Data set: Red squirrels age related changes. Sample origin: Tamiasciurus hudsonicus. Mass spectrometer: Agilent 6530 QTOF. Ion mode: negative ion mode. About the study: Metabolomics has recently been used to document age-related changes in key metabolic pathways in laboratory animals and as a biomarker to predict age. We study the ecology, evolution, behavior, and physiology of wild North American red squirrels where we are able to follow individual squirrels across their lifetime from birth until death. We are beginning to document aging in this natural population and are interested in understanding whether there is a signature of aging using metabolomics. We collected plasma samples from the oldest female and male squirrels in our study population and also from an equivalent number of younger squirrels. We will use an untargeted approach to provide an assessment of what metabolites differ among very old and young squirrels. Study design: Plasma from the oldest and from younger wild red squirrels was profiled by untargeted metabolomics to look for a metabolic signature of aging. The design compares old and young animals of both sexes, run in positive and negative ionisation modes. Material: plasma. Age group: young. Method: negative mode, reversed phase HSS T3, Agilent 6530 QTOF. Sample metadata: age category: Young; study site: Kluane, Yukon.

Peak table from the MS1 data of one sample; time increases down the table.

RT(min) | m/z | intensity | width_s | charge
23.15 | 856.536 | 2.3e3 | 4 | 1
23.15 | 132.869 | 2.0e3 | 17 | -
23.15 | 182.900 | 2.0e3 | 12 | -
23.15 | 184.899 | 1.1e3 | 11 | -
23.15 | 848.526 | 9.7e2 | 12 | -
23.16 | 173.925 | 3.8e3 | 9 | -
23.16 | 226.978 | 1.3e3 | 29 | -
23.16 | 954.542 | 1.3e3 | 27 | -
23.17 | 192.928 | 3.5e3 | 14 | -
23.17 | 449.313 | 1.2e3 | 39 | -
23.17 | 128.880 | 1.1e3 | 11 | -
23.17 | 115.955 | 1.1e3 | 12 | -
23.17 | 130.878 | 1.1e3 | 9 | -
23.18 | 333.280 | 3.8e3 | 3 | 1
23.18 | 173.958 | 3.2e3 | 13 | -
23.18 | 119.908 | 2.7e3 | 9 | -
23.18 | 203.972 | 1.5e3 | 11 | -
23.19 | 231.931 | 2.4e3 | 13 | -
23.19 | 138.894 | 2.2e3 | 13 | -
23.19 | 165.895 | 1.3e3 | 10 | -
23.19 | 494.359 | 1.1e3 | 3 | -
23.20 | 163.898 | 3.1e3 | 9 | -
23.20 | 624.425 | 3.0e3 | 3 | -
23.20 | 369.298 | 1.2e3 | 4 | -
23.20 | 904.591 | 2.0e3 | 4 | 1
23.22 | 422.223 | 2.5e3 | 2 | -
23.22 | 825.474 | 1.3e3 | 5 | -
23.22 | 549.194 | 1.3e3 | 7 | -
23.23 | 460.172 | 2.8e3 | 5 | 1
23.23 | 481.209 | 2.4e3 | 5 | -
23.23 | 448.189 | 1.9e3 | 5 | 1
23.23 | 499.182 | 1.5e3 | 5 | 1
23.23 | 680.497 | 1.4e3 | 5 | -
23.23 | 672.461 | 1.3e3 | 4 | -
23.23 | 787.462 | 1.2e3 | 4 | 1
23.23 | 429.189 | 1.2e3 | 9 | 1
23.23 | 545.188 | 1.2e3 | 2 | -
23.23 | 946.731 | 1.0e3 | 4 | 1
23.23 | 762.476 | 1.0e3 | 4 | 1
23.23 | 410.140 | 1.0e3 | 3 | -
23.24 | 413.210 | 5.3e3 | 6 | 1
23.24 | 319.241 | 4.7e3 | 3 | 1
23.24 | 446.190 | 4.3e3 | 5 | -
23.24 | 487.229 | 4.2e3 | 4 | -
23.24 | 708.463 | 4.2e3 | 4 | 1
23.24 | 932.750 | 3.9e3 | 3 | 1
23.24 | 409.209 | 3.8e3 | 4 | -
23.24 | 907.725 | 3.4e3 | 3 | 1
23.24 | 725.493 | 3.4e3 | 3 | 1
23.24 | 666.453 | 3.3e3 | 3 | 1
23.24 | 428.190 | 2.9e3 | 5 | 1
23.24 | 719.472 | 2.5e3 | 3 | 1
23.24 | 409.139 | 2.0e3 | 4 | -
23.24 | 895.770 | 2.0e3 | 2 | 1
23.24 | 398.215 | 1.9e3 | 4 | -
23.24 | 411.202 | 1.9e3 | 4 | -
23.24 | 647.477 | 1.9e3 | 3 | -
23.24 | 684.457 | 1.8e3 | 4 | -
23.24 | 957.741 | 1.8e3 | 3 | 1
23.24 | 963.753 | 1.7e3 | 3 | 1
23.24 | 715.467 | 1.6e3 | 3 | -
23.24 | 381.197 | 1.5e3 | 3 | -
23.24 | 437.198 | 1.5e3 | 4 | -
23.24 | 567.534 | 1.5e3 | 3 | -
23.24 | 692.487 | 1.5e3 | 3 | 1
23.24 | 542.165 | 1.5e3 | 4 | 1
23.24 | 648.469 | 1.5e3 | 3 | -
23.24 | 418.163 | 1.3e3 | 3 | -
23.24 | 410.203 | 1.3e3 | 5 | -
23.24 | 400.182 | 1.3e3 | 2 | -
23.24 | 415.131 | 1.1e3 | 4 | -
23.24 | 681.496 | 1.1e3 | 4 | -
23.24 | 440.156 | 1.1e3 | 3 | -
23.24 | 382.190 | 1.0e3 | 3 | -
23.25 | 659.435 | 3.9e3 | 4 | 1
23.25 | 411.137 | 3.9e3 | 5 | -
23.25 | 409.136 | 2.3e3 | 5 | -
23.25 | 477.198 | 2.2e3 | 4 | -
23.25 | 597.360 | 1.6e3 | 2 | -
23.25 | 793.481 | 1.4e3 | 4 | -
23.25 | 737.450 | 1.3e3 | 4 | -
23.25 | 663.430 | 1.1e3 | 4 | -
23.25 | 686.453 | 1.1e3 | 4 | 1
23.25 | 413.133 | 3.2e3 | 5 | -
23.25 | 471.195 | 2.3e3 | 6 | -
23.25 | 415.137 | 1.4e3 | 5 | -
23.26 | 470.198 | 4.9e3 | 6 | -
23.26 | 601.205 | 2.6e3 | 6 | -
23.26 | 555.215 | 1.7e3 | 5 | -
23.26 | 617.184 | 1.1e3 | 6 | 1
23.26 | 435.199 | 1.1e3 | 7 | -
23.26 | 517.149 | 1.1e3 | 5 | 1
23.26 | 305.182 | 1.1e3 | 4 | -
23.27 | 593.363 | 2.2e3 | 3 | -
23.27 | 603.390 | 2.0e3 | 3 | -
23.27 | 587.207 | 1.8e3 | 7 | 1
23.27 | 818.554 | 1.8e3 | 4 | 1
23.27 | 524.207 | 1.3e3 | 5 | -
23.27 | 316.947 | 1.1e3 | 3 | -
23.29 | 832.535 | 1.5e3 | 3 | -
23.29 | 954.547 | 1.2e3 | 4 | -
23.30 | 637.392 | 1.0e3 | 3 | -
23.30 | 372.306 | 1.0e3 | 3 | -
23.31 | 536.373 | 3.5e3 | 3 | 1
23.31 | 720.500 | 2.2e3 | 3 | -
23.31 | 760.401 | 1.5e3 | 4 | 1
23.31 | 355.287 | 1.4e3 | 4 | -
23.31 | 614.395 | 4.8e3 | 4 | 1
23.31 | 377.267 | 4.5e3 | 3 | 1
23.31 | 692.417 | 3.5e3 | 4 | 1
23.31 | 447.184 | 3.4e3 | 3 | -
23.31 | 311.292 | 3.1e3 | 4 | 1
23.31 | 438.209 | 2.6e3 | 3 | -
23.31 | 459.211 | 2.5e3 | 4 | -
23.31 | 449.180 | 2.5e3 | 3 | -
23.31 | 721.499 | 2.0e3 | 3 | 1
23.31 | 345.257 | 1.9e3 | 3 | -
23.31 | 255.232 | 1.9e3 | 38 | -
23.31 | 746.515 | 1.8e3 | 2 | 1
23.31 | 472.204 | 1.6e3 | 4 | -
23.31 | 367.236 | 1.3e3 | 4 | -
23.31 | 682.385 | 1.2e3 | 4 | -
23.32 | 428.186 | 2.3e3 | 4 | -
23.32 | 496.213 | 2.1e3 | 3 | -
23.33 | 102.948 | 2.0e3 | 5 | -
23.33 | 316.941 | 1.4e3 | 19 | -
23.33 | 487.305 | 1.1e3 | 7 | -
23.33 | 383.319 | 1.1e3 | 4 | -
23.34 | 449.311 | 1.3e3 | 9 | -
23.34 | 140.900 | 1.1e3 | 7 | -
23.34 | 930.546 | 1.1e3 | 28 | -
23.34 | 844.565 | 1.0e3 | 7 | -
23.35 | 852.546 | 1.2e3 | 9 | 1
23.36 | 520.911 | 1.0e3 | 50 | -
23.36 | 650.440 | 3.5e3 | 3 | 1
23.36 | 148.930 | 1.9e3 | 8 | -
23.37 | 470.231 | 2.9e3 | 3 | 1
23.37 | 850.541 | 1.9e3 | 7 | -
23.37 | 929.541 | 1.8e3 | 23 | -
23.37 | 457.233 | 1.7e3 | 15 | -
23.37 | 445.211 | 1.6e3 | 2 | -
23.37 | 589.445 | 1.1e3 | 6 | -
23.38 | 348.951 | 1.6e3 | 7 | -
23.38 | 171.946 | 1.2e3 | 15 | -
23.38 | 426.204 | 1.0e3 | 6 | -
23.39 | 864.565 | 1.5e3 | 25 | -
23.39 | 928.552 | 1.4e3 | 6 | -
23.39 | 477.305 | 1.4e3 | 18 | 1
23.39 | 423.218 | 1.2e3 | 6 | -
23.39 | 724.512 | 1.2e3 | 3 | -
23.41 | 856.537 | 1.7e3 | 5 | -
23.41 | 816.539 | 2.5e3 | 7 | 1
23.41 | 840.541 | 1.3e3 | 5 | 1
23.42 | 433.235 | 2.4e3 | 29 | -
23.42 | 165.895 | 1.6e3 | 8 | -
23.43 | 348.945 | 1.7e3 | 8 | -
23.43 | 842.554 | 1.6e3 | 17 | 1
23.44 | 297.279 | 5.6e3 | 3 | -
23.44 | 335.294 | 1.4e3 | 4 | -
23.44 | 910.565 | 1.1e3 | 6 | -
23.45 | 954.545 | 1.5e3 | 27 | 1
23.45 | 352.916 | 1.5e3 | 20 | -
23.45 | 316.936 | 1.4e3 | 5 | -
23.45 | 876.550 | 1.0e3 | 5 | 1
23.46 | 884.566 | 2.8e3 | 4 | -
23.46 | 385.311 | 1.2e3 | 2 | -
23.47 | 102.945 | 2.2e3 | 15 | -
23.47 | 583.375 | 1.9e3 | 2 | 1
23.47 | 705.519 | 1.4e3 | 4 | -
23.48 | 593.407 | 1.8e3 | 3 | 1
23.48 | 735.526 | 1.2e3 | 3 | -
23.48 | 561.379 | 9.7e2 | 3 | -
23.49 | 165.895 | 1.6e3 | 21 | -
23.49 | 550.387 | 1.1e3 | 3 | -
23.50 | 238.934 | 1.2e3 | 10 | -
23.50 | 553.424 | 1.2e3 | 9 | 1
23.50 | 456.217 | 1.1e3 | 12 | -
23.51 | 194.925 | 2.0e3 | 17 | -
23.51 | 628.409 | 1.7e3 | 5 | -
23.51 | 706.429 | 1.4e3 | 3 | -
23.51 | 316.941 | 1.3e3 | 6 | -
23.51 | 553.336 | 1.2e3 | 2 | -
23.52 | 132.942 | 1.6e3 | 5 | -
23.52 | 323.296 | 1.3e3 | 7 | -
23.53 | 785.544 | 3.6e3 | 4 | 1
23.53 | 221.904 | 1.2e3 | 18 | -
23.54 | 163.899 | 3.6e3 | 33 | -
23.54 | 449.314 | 1.2e3 | 15 | -
23.54 | 203.884 | 9.9e2 | 8 | -
23.55 | 148.929 | 1.7e3 | 18 | -
23.55 | 184.898 | 1.7e3 | 38 | -
23.56 | 102.950 | 2.6e3 | 4 | -
23.56 | 145.926 | 2.3e3 | 53 | -
23.56 | 99.926 | 1.0e3 | 58 | -
23.56 | 597.361 | 2.4e3 | 3 | 1
23.56 | 348.952 | 1.8e3 | 8 | -
23.56 | 607.390 | 1.7e3 | 3 | -
23.58 | 652.455 | 2.8e3 | 4 | 1
23.58 | 140.897 | 1.1e3 | 10 | -
23.60 | 846.583 | 2.8e3 | 5 | 1
23.60 | 924.583 | 2.1e3 | 3 | -
23.60 | 397.332 | 1.4e3 | 4 | -
23.61 | 497.340 | 4.1e3 | 4 | 1
23.61 | 934.612 | 2.0e3 | 4 | 1
23.61 | 462.366 | 1.7e3 | 3 | 1
23.61 | 925.574 | 1.4e3 | 4 | -
23.61 | 768.539 | 2.1e3 | 4 | 1
23.61 | 461.364 | 1.9e3 | 4 | -
23.61 | 778.565 | 1.5e3 | 3 | 1
23.61 | 130.877 | 1.2e3 | 22 | -
23.61 | 483.328 | 1.1e3 | 34 | -
23.62 | 860.563 | 2.1e3 | 3 | -
23.62 | 348.945 | 1.8e3 | 6 | -
23.62 | 577.428 | 1.1e3 | 4 | -
23.63 | 555.442 | 4.4e3 | 11 | 1
23.63 | 457.233 | 1.3e3 | 20 | 1
23.63 | 816.537 | 1.3e3 | 6 | -
23.63 | 174.871 | 1.1e3 | 14 | -
23.64 | 870.581 | 1.4e3 | 14 | -
23.65 | 148.933 | 1.7e3 | 10 | -
23.65 | 567.383 | 1.1e3 | 3 | -
23.65 | 431.197 | 9.7e2 | 26 | -
23.66 | 489.214 | 1.2e3 | 18 | -
23.66 | 449.197 | 3.4e3 | 4 | 1
23.66 | 379.282 | 3.4e3 | 3 | 1
23.66 | 440.224 | 2.9e3 | 4 | -
23.66 | 709.507 | 2.7e3 | 4 | 1
23.66 | 787.522 | 2.2e3 | 3 | 1
23.66 | 498.230 | 2.1e3 | 3 | 1
23.66 | 629.241 | 1.6e3 | 3 | 1
23.66 | 411.220 | 1.3e3 | 3 | -
23.66 | 817.542 | 1.2e3 | 4 | 1
23.66 | 447.271 | 1.1e3 | 4 | -
23.66 | 347.272 | 1.1e3 | 3 | -
23.66 | 487.305 | 1.1e3 | 19 | -
23.66 | 739.519 | 1.0e3 | 4 | -
23.66 | 855.510 | 1.0e3 | 4 | -
23.66 | 912.578 | 1.0e3 | 7 | -
23.66 | 369.253 | 9.9e2 | 4 | -
23.67 | 459.226 | 5.7e3 | 5 | 1
23.67 | 750.548 | 3.8e3 | 3 | 1
23.67 | 749.545 | 3.5e3 | 4 | -
23.67 | 474.220 | 1.8e3 | 3 | 1
23.67 | 430.194 | 1.4e3 | 4 | -
23.67 | 357.299 | 1.1e3 | 3 | -
23.67 | 792.538 | 9.8e2 | 6 | -
23.67 | 740.519 | 9.7e2 | 22 | -
23.68 | 615.233 | 1.2e3 | 3 | 1
23.68 | 482.331 | 1.2e3 | 29 | -
23.70 | 567.351 | 1.4e3 | 3 | -
23.71 | 174.956 | 4.9e3 | 86 | -
23.71 | 564.405 | 2.0e3 | 3 | -
23.71 | 568.363 | 1.3e3 | 10 | -
23.71 | 615.485 | 1.2e3 | 5 | -
23.71 | 642.427 | 4.6e3 | 4 | 1
23.71 | 788.432 | 1.8e3 | 4 | -
23.71 | 316.934 | 1.6e3 | 4 | -
23.71 | 710.416 | 1.3e3 | 4 | 1
23.72 | 720.448 | 3.8e3 | 3 | 1
23.72 | 159.946 | 1.6e3 | 42 | -
23.72 | 787.556 | 1.5e3 | 7 | 1
23.72 | 845.570 | 1.3e3 | 9 | 1
23.72 | 856.422 | 1.1e3 | 3 | -
23.73 | 752.546 | 1.8e3 | 5 | 1
23.74 | 337.311 | 5.5e3 | 3 | 1
23.74 | 510.264 | 2.1e3 | 3 | -
23.75 | 194.925 | 2.1e3 | 21 | -
23.76 | 557.457 | 5.1e3 | 10 | 1
23.76 | 772.546 | 2.9e3 | 5 | 1
23.76 | 497.339 | 1.4e3 | 5 | 1
23.76 | 487.300 | 1.0e3 | 12 | -
23.76 | 735.520 | 5.3e3 | 4 | 1
23.76 | 813.534 | 5.2e3 | 4 | 1
23.76 | 207.923 | 2.9e3 | 36 | 1
23.76 | 884.561 | 2.4e3 | 4 | -
23.76 | 881.521 | 2.3e3 | 5 | 1
23.76 | 684.408 | 1.7e3 | 10 | 1
23.76 | 868.569 | 1.6e3 | 5 | 1
23.76 | 803.511 | 1.5e3 | 4 | 1
23.76 | 764.529 | 1.5e3 | 4 | -
23.76 | 763.539 | 1.4e3 | 3 | -
23.76 | 219.953 | 1.3e3 | 17 | -
23.76 | 456.219 | 1.3e3 | 16 | -
23.77 | 509.344 | 1.7e3 | 3 | -
23.77 | 376.926 | 1.7e3 | 21 | -
23.77 | 655.383 | 1.5e3 | 3 | -
23.77 | 171.947 | 1.5e3 | 14 | -
23.77 | 232.925 | 1.1e3 | 22 | -
23.77 | 949.506 | 9.9e2 | 5 | 1
23.78 | 890.522 | 2.1e3 | 5 | -
23.78 | 859.526 | 1.2e3 | 9 | -
23.78 | 906.615 | 1.2e3 | 4 | 1
23.78 | 193.940 | 1.1e3 | 13 | -
23.79 | 136.894 | 4.8e3 | 40 | 1
23.79 | 844.570 | 2.6e3 | 8 | -
23.79 | 812.502 | 1.7e3 | 4 | -
23.79 | 209.921 | 1.5e3 | 18 | -
23.79 | 948.628 | 1.1e3 | 3 | -
23.79 | 334.946 | 1.0e3 | 14 | -
23.80 | 348.949 | 2.8e3 | 7 | -
23.80 | 352.918 | 2.1e3 | 30 | -
23.80 | 316.924 | 1.4e3 | 5 | -
23.80 | 808.526 | 1.2e3 | 3 | 1
23.81 | 218.954 | 3.4e3 | 30 | -
23.81 | 755.548 | 2.2e3 | 3 | -
23.81 | 221.903 | 1.3e3 | 23 | -
23.81 | 929.533 | 1.1e3 | 12 | -
23.81 | 760.556 | 2.2e3 | 4 | -
23.81 | 621.436 | 1.6e3 | 3 | -
23.81 | 520.909 | 1.3e3 | 39 | -
23.81 | 159.978 | 1.2e3 | 34 | -
23.81 | 955.546 | 1.0e3 | 21 | 1
23.82 | 182.899 | 2.5e3 | 37 | -
23.82 | 750.529 | 2.3e3 | 4 | 1
23.82 | 596.293 | 1.9e3 | 21 | 1
23.82 | 164.926 | 1.8e3 | 52 | -
23.82 | 611.408 | 1.7e3 | 4 | 1
23.83 | 498.266 | 1.5e3 | 3 | -
23.84 | 325.310 | 3.7e3 | 3 | -
23.84 | 165.898 | 1.3e3 | 3 | -
23.86 | 334.952 | 1.1e3 | 3 | -
23.86 | 173.959 | 5.4e3 | 37 | -
23.86 | 192.928 | 4.6e3 | 38 | -
23.86 | 798.530 | 3.3e3 | 7 | 1
23.86 | 869.527 | 3.0e3 | 3 | -
23.86 | 348.951 | 2.8e3 | 4 | -
23.86 | 791.511 | 2.5e3 | 4 | -
23.86 | 481.330 | 2.4e3 | 39 | -
23.86 | 859.510 | 2.2e3 | 4 | -
23.86 | 937.512 | 1.5e3 | 4 | 1
23.86 | 793.512 | 1.1e3 | 4 | -
23.86 | 232.927 | 1.0e3 | 3 | -
23.86 | 753.533 | 1.0e3 | 6 | -
23.87 | 763.561 | 3.7e3 | 3 | 1
23.87 | 148.931 | 2.2e3 | 11 | -
23.87 | 316.928 | 1.2e3 | 4 | -
23.87 | 806.552 | 1.0e3 | 3 | -
23.88 | 792.525 | 1.0e3 | 6 | -
23.89 | 872.542 | 1.8e3 | 3 | 1
23.90 | 134.892 | 3.9e3 | 36 | -
23.90 | 164.922 | 1.6e3 | 5 | -
23.90 | 153.869 | 1.2e3 | 14 | -
23.91 | 132.940 | 2.3e3 | 44 | -
23.91 | 294.180 | 1.0e3 | 7 | -
23.91 | 771.555 | 1.0e3 | 7 | -
23.91 | 293.179 | 4.9e3 | 5 | 1
23.91 | 242.943 | 2.3e3 | 20 | -
23.91 | 311.167 | 1.9e3 | 4 | -
23.91 | 98.939 | 1.8e3 | 12 | -
23.91 | 238.932 | 1.1e3 | 61 | -
23.91 | 120.911 | 1.1e3 | 4 | -
23.92 | 248.961 | 5.6e3 | 48 | -
23.92 | 119.908 | 5.3e3 | 11 | -
23.92 | 101.935 | 4.6e3 | 70 | -
23.92 | 584.573 | 2.4e3 | 5 | -
23.92 | 164.835 | 1.7e3 | 6 | -
23.92 | 131.047 | 1.5e3 | 7 | -
23.92 | 310.931 | 1.3e3 | 5 | -
23.92 | 170.942 | 9.7e2 | 13 | -
23.93 | 160.842 | 5.4e3 | 5 | -
23.93 | 134.865 | 3.0e3 | 56 | -
23.93 | 316.941 | 2.0e3 | 4 | -
23.93 | 384.936 | 1.7e3 | 5 | -
23.93 | 378.920 | 1.5e3 | 16 | -
23.93 | 128.880 | 1.3e3 | 42 | -
23.93 | 101.024 | 1.1e3 | 11 | -
23.93 | 306.919 | 1.1e3 | 3 | -
23.94 | 205.840 | 3.6e3 | 6 | -
23.94 | 165.895 | 2.8e3 | 7 | -
23.94 | 201.889 | 2.2e3 | 6 | -
23.94 | 110.976 | 2.1e3 | 6 | -
23.94 | 180.900 | 1.6e3 | 6 | -
23.94 | 984.519 | 1.3e3 | 4 | 1
23.94 | 226.975 | 1.2e3 | 3 | -
23.95 | 162.838 | 5.1e3 | 5 | -
23.95 | 774.531 | 4.7e3 | 4 | 1
23.95 | 170.870 | 3.3e3 | 5 | -
23.95 | 172.868 | 2.7e3 | 5 | -
23.95 | 207.836 | 2.7e3 | 5 | -
23.95 | 838.519 | 2.5e3 | 4 | 1
23.95 | 180.972 | 2.3e3 | 19 | -
23.95 | 916.533 | 2.2e3 | 4 | 1
23.95 | 121.905 | 1.7e3 | 12 | -
23.95 | 126.882 | 1.6e3 | 5 | -
23.95 | 215.032 | 1.6e3 | 7 | -
23.95 | 842.525 | 1.3e3 | 5 | 1
23.95 | 174.869 | 1.1e3 | 9 | -
23.95 | 209.833 | 1.0e3 | 7 | -
23.96 | 565.370 | 5.7e3 | 3 | 1
23.96 | 734.536 | 4.5e3 | 2 | 1
23.96 | 215.868 | 1.3e3 | 5 | -
23.96 | 764.517 | 1.2e3 | 3 | 1
23.96 | 203.886 | 1.1e3 | 9 | -
23.96 | 136.863 | 1.0e3 | 4 | -
23.96 | 125.873 | 1.0e3 | 6 | -
23.96 | 179.056 | 1.3e3 | 25 | -
23.96 | 910.503 | 1.1e3 | 6 | 1
23.97 | 786.537 | 3.9e3 | 4 | 1
23.97 | 376.927 | 2.2e3 | 7 | 1
23.97 | 334.945 | 1.1e3 | 6 | -
